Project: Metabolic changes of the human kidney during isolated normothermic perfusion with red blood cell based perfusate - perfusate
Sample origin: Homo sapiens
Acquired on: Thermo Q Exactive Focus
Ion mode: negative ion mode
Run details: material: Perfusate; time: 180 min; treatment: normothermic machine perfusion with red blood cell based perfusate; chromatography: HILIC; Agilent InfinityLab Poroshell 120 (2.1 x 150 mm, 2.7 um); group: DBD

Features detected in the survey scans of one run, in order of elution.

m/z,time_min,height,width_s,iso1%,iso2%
171.103,11.66,7.2e4,2,-,-
118.998,11.67,1.2e5,7,-,-
176.655,11.68,1.5e5,3,-,-
270.908,11.68,1.4e5,8,-,-
78.956,11.68,2.2e5,2,-,-
348.865,11.68,1.3e5,4,-,-
260.077,11.68,1.0e5,2,-,-
470.879,11.68,7.7e4,4,-,-
446.027,11.69,1.1e5,3,-,-
439.085,11.69,9.4e4,3,-,-
624.859,11.69,2.3e5,12,-,-
195.935,11.69,2.2e5,3,-,-
639.006,11.70,2.7e5,16,48,-
174.899,11.70,2.1e5,2,-,-
388.876,11.70,1.6e5,5,-,-
584.798,11.70,1.3e5,4,-,-
276.880,11.70,1.2e5,3,-,-
535.072,11.70,9.3e4,3,-,-
199.957,11.70,2.0e5,3,-,-
936.303,11.70,1.3e5,3,-,-
158.939,11.71,2.4e5,23,-,-
234.975,11.71,2.5e5,7,-,-
186.929,11.71,2.1e5,4,-,-
902.749,11.71,1.0e5,4,-,-
89.991,11.71,8.3e4,5,-,-
149.009,11.72,1.8e5,8,-,-
820.370,11.72,1.6e5,8,-,-
314.889,11.72,1.2e5,5,-,-
839.813,11.72,1.6e5,3,-,-
467.362,11.73,2.0e5,3,-,-
663.852,11.73,1.8e5,5,-,-
350.049,11.73,1.1e5,3,-,-
445.034,11.74,2.8e5,5,-,-
360.949,11.74,2.1e5,9,-,-
751.833,11.74,1.7e5,8,-,-
759.762,11.74,1.1e5,3,-,-
205.035,11.74,2.5e5,15,-,-
353.927,11.74,2.3e5,5,-,-
679.123,11.74,1.6e5,8,-,-
643.324,11.74,1.2e5,4,-,-
758.764,11.74,1.0e5,4,-,-
568.839,11.75,2.5e5,10,-,-
133.014,11.75,2.2e5,16,-,-
879.307,11.75,1.6e5,3,-,-
394.836,11.75,2.1e5,12,-,-
907.851,11.76,2.0e5,9,-,-
202.988,11.76,1.8e5,3,-,-
819.871,11.76,2.3e5,10,-,-
76.977,11.76,1.3e5,11,-,-
625.855,11.77,2.6e5,2,-,-
548.844,11.77,1.6e5,11,-,-
813.964,11.77,1.5e5,17,-,-
90.028,11.77,1.4e5,2,-,-
626.837,11.77,2.2e5,12,-,-
974.273,11.77,1.4e5,14,-,-
902.748,11.77,1.3e5,3,-,-
570.800,11.78,1.9e5,8,-,-
615.367,11.78,1.9e5,4,-,-
731.303,11.78,1.8e5,6,-,-
142.020,11.78,1.3e5,3,-,-
88.040,11.78,1.0e5,4,-,-
76.979,11.78,2.6e5,11,-,-
193.026,11.79,2.5e5,17,-,-
995.327,11.79,2.1e5,8,-,-
388.867,11.79,1.9e5,11,-,-
111.009,11.79,1.2e5,3,-,-
79.966,11.79,1.0e5,7,-,-
642.824,11.79,9.6e4,2,-,-
135.970,11.79,9.6e4,4,-,-
879.307,11.79,1.9e5,3,104,-
350.049,11.79,1.2e5,2,-,-
284.267,11.79,1.2e5,4,-,-
403.832,11.80,2.6e5,9,-,-
791.327,11.80,2.6e5,8,93,-
724.827,11.80,2.5e5,13,-,-
801.815,11.80,2.4e5,8,-,-
348.865,11.80,1.5e5,4,-,-
70.419,11.80,1.3e5,13,-,-
935.891,11.80,1.2e5,2,-,-
101.024,11.80,1.1e5,2,-,-
450.844,11.80,1.3e5,4,-,-
446.026,11.80,1.3e5,2,-,-
889.794,11.81,2.0e5,9,-,-
555.843,11.81,1.4e5,9,-,-
534.870,11.81,1.8e5,10,-,-
93.981,11.81,1.6e5,5,-,-
731.892,11.81,1.4e5,9,-,-
289.075,11.82,1.7e5,9,-,-
121.039,11.82,2.1e5,65,-,-
76.979,11.82,1.9e5,4,-,-
640.003,11.82,1.7e5,6,-,-
366.982,11.82,1.5e5,10,-,-
357.910,11.83,1.6e5,16,-,-
584.975,11.83,1.5e5,13,-,-
234.975,11.83,1.4e5,19,-,-
252.943,11.83,1.4e5,13,-,-
727.791,11.83,7.2e4,2,-,-
201.026,11.84,1.9e5,20,-,-
412.847,11.84,1.4e5,11,-,-
465.040,11.84,8.9e4,3,-,-
272.887,11.84,1.7e5,8,-,-
496.025,11.84,7.8e4,5,-,-
186.929,11.85,2.6e5,5,-,-
714.817,11.85,1.5e5,4,-,-
935.892,11.85,9.3e4,4,-,-
217.003,11.86,1.5e5,3,-,-
195.051,11.86,1.3e5,4,-,-
393.877,11.87,1.9e5,22,-,-
446.027,11.87,1.4e5,6,-,-
116.071,11.87,1.1e5,3,-,-
350.049,11.87,8.8e4,4,-,-
394.872,11.88,1.6e5,3,-,-
320.062,11.88,2.2e5,8,-,-
128.035,11.88,1.7e5,40,-,-
180.900,11.88,1.4e5,11,-,-
91.031,11.88,7.3e4,14,-,-
123.022,11.89,1.1e5,7,-,-
342.938,11.89,2.7e5,10,-,-
195.935,11.89,2.3e5,8,-,-
177.040,11.89,1.4e5,8,-,-
268.938,11.89,1.2e5,10,-,-
636.824,11.89,7.6e4,2,-,-
329.029,11.89,6.1e4,9,-,-
235.923,11.90,9.0e4,4,-,-
76.979,11.90,1.9e5,4,-,-
201.412,11.90,1.9e5,13,-,-
450.845,11.90,1.1e5,12,-,-
270.908,11.91,1.0e5,12,-,-
626.837,11.91,8.0e4,3,-,-
124.040,11.91,8.0e4,9,-,-
177.964,11.92,1.5e5,8,-,-
465.041,11.92,7.9e4,11,-,-
436.884,11.92,6.3e4,9,-,-
101.060,11.92,5.9e4,3,-,-
172.901,11.92,1.3e5,23,-,-
159.893,11.92,1.2e5,8,-,-
256.871,11.93,6.7e4,8,-,-
294.890,11.93,9.1e4,5,-,-
162.893,11.94,1.6e5,12,-,-
135.971,11.95,1.8e5,31,-,-
85.029,11.95,1.1e5,8,-,-
161.046,11.95,1.0e5,5,-,-
128.951,11.95,5.8e4,5,-,-
96.960,11.95,8.1e4,6,-,-
280.388,11.96,4.9e4,3,-,-
117.004,11.96,1.2e5,49,-,-
313.355,11.96,7.1e4,3,-,-
258.944,11.96,5.9e4,3,-,-
193.911,11.97,1.4e5,9,-,-
348.104,11.97,1.3e5,21,-,-
194.409,11.97,1.0e5,3,-,-
176.655,11.97,1.0e5,6,-,-
171.102,11.97,9.9e4,6,-,-
366.044,11.97,6.8e4,13,-,-
714.817,11.97,5.6e4,4,-,-
974.272,11.97,4.3e4,7,-,-
351.089,11.98,1.3e5,7,-,-
176.935,11.98,1.0e5,9,-,-
129.092,11.98,8.6e4,14,-,-
136.991,11.98,7.6e4,2,-,-
302.836,11.98,6.4e4,3,-,-
452.844,11.98,6.7e4,3,-,-
119.069,11.98,5.0e4,12,-,-
156.895,11.99,1.5e5,7,-,-
173.282,11.99,9.7e4,9,-,-
87.045,11.99,5.2e4,8,-,-
203.914,11.99,8.6e4,3,-,-
196.914,12.00,1.7e5,17,-,-
166.022,12.00,6.9e4,3,-,-
167.982,12.00,6.7e4,2,-,-
350.749,12.00,1.2e5,3,-,-
167.057,12.00,9.5e4,35,-,-
394.882,12.00,6.0e4,2,-,-
268.938,12.00,5.7e4,5,-,-
254.370,12.00,5.4e4,15,-,-
802.797,12.00,5.0e4,2,-,-
296.837,12.00,4.2e4,3,-,-
276.880,12.01,7.8e4,13,-,-
157.005,12.01,6.5e4,3,-,-
713.835,12.02,4.7e4,4,-,-
307.876,12.03,1.6e5,15,-,-
236.971,12.03,5.2e4,4,-,-
70.419,12.03,3.2e4,4,-,-
160.893,12.03,7.1e4,3,-,-
111.000,12.03,6.9e4,32,-,-
481.839,12.03,5.3e4,5,-,-
624.858,12.03,3.6e4,2,-,-
127.001,12.03,3.4e4,3,-,-
171.139,12.04,1.0e5,5,-,-
294.998,12.04,7.4e4,8,-,-
302.836,12.04,3.2e4,2,-,-
484.024,12.04,3.9e4,4,-,-
91.050,12.04,3.8e4,10,-,-
349.098,12.05,7.1e4,8,-,-
373.905,12.05,6.1e4,6,-,-
123.989,12.05,5.6e4,9,-,-
394.857,12.05,5.4e4,4,-,-
395.857,12.05,4.9e4,6,-,-
393.856,12.05,9.1e4,8,-,-
182.093,12.05,7.2e4,4,-,-
